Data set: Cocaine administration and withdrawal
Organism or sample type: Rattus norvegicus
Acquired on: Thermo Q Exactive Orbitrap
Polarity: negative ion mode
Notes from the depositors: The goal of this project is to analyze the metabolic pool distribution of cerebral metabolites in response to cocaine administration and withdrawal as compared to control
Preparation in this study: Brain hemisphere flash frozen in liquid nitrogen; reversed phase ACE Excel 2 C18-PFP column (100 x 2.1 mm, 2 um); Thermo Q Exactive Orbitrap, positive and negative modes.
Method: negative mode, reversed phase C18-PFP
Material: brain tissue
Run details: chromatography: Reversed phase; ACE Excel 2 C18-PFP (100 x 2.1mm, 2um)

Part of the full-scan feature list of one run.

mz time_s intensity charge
968.8 348 9.5e3 -
840.0 348 9.0e3 1
713.6 348 7.2e3 -
735.7 348 6.7e3 -
158.2 348 6.0e3 -
350.3 349 2.8e4 -
383.0 349 2.6e4 -
282.4 349 2.5e4 -
918.4 349 2.3e4 1
393.4 349 1.9e4 -
273.2 349 1.6e4 1
428.6 349 1.5e4 -
519.5 349 1.5e4 -
971.2 349 1.4e4 -
892.5 349 1.3e4 -
371.1 349 1.2e4 -
384.2 349 1.2e4 -
870.8 349 1.1e4 -
607.6 349 7.7e3 -
361.4 349 7.3e3 -
700.7 349 6.3e3 -
801.2 349 6.2e3 -
736.3 349 6.0e3 -
867.8 349 5.9e3 -
123.0 349 5.7e3 -
291.3 349 3.4e4 1
443.4 349 2.0e4 -
965.3 349 1.8e4 -
349.6 349 1.8e4 -
353.3 349 1.5e4 -
731.6 349 1.4e4 -
382.6 349 1.1e4 -
379.4 349 1.0e4 -
745.6 349 9.2e3 -
385.1 349 8.5e3 -
844.7 349 8.0e3 -
710.4 349 7.5e3 -
806.0 349 7.5e3 -
703.6 349 7.1e3 -
610.4 349 6.9e3 -
